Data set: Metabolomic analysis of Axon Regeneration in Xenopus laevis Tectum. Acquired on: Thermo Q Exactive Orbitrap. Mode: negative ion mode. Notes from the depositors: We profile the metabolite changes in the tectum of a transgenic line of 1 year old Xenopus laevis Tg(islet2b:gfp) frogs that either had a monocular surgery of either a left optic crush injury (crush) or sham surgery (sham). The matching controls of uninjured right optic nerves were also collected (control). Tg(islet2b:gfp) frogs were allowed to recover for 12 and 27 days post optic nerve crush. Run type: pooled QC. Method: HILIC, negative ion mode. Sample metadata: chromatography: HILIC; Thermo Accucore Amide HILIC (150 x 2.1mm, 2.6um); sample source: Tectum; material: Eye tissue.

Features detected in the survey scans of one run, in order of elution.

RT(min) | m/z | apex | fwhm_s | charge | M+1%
14.82 | 136.891 | 9.4e5 | 4 | - | -
14.82 | 83.024 | 5.2e5 | 4 | - | -
14.82 | 82.971 | 4.6e5 | 15 | - | -
14.82 | 135.894 | 3.2e5 | 4 | - | -
14.82 | 72.942 | 2.6e5 | 8 | - | -
14.82 | 159.939 | 2.1e5 | 7 | - | -
14.82 | 132.899 | 1.7e5 | 5 | - | -
14.82 | 216.854 | 1.3e5 | 4 | - | -
14.82 | 161.913 | 1.3e5 | 4 | - | -
14.82 | 156.944 | 8.4e4 | 6 | - | -
14.82 | 137.891 | 7.6e4 | 6 | - | -
14.82 | 199.035 | 5.6e4 | 8 | - | -
14.84 | 190.894 | 9.4e5 | 9 | - | -
14.84 | 144.923 | 8.5e5 | 5 | - | -
14.84 | 153.868 | 8.4e5 | 5 | - | -
14.84 | 108.901 | 5.5e5 | 4 | - | -
14.84 | 155.865 | 5.1e5 | 5 | - | -
14.84 | 105.045 | 3.3e5 | 10 | - | -
14.84 | 172.842 | 3.0e5 | 5 | - | -
14.84 | 135.970 | 2.4e5 | 15 | - | -
14.84 | 132.953 | 1.7e5 | 89 | - | -
14.84 | 99.925 | 1.1e5 | 6 | - | -
14.84 | 194.905 | 1.1e5 | 5 | - | -
14.84 | 154.868 | 8.7e4 | 5 | - | -
14.84 | 145.923 | 8.6e4 | 6 | - | -
14.84 | 156.865 | 7.2e4 | 5 | - | -
14.86 | 130.956 | 3.9e5 | 4 | - | -
14.89 | 102.956 | 2.1e5 | 7 | - | -
14.91 | 83.024 | 2.7e5 | 4 | - | -
14.91 | 219.845 | 1.3e5 | 13 | - | -
14.93 | 108.901 | 6.4e5 | 5 | - | -
14.93 | 172.083 | 5.9e5 | 20 | - | -
14.93 | 135.970 | 1.9e5 | 5 | - | -
14.93 | 195.815 | 1.1e5 | 7 | - | -
14.95 | 162.842 | 6.3e5 | 8 | - | -
14.95 | 173.094 | 9.5e4 | 3 | - | -
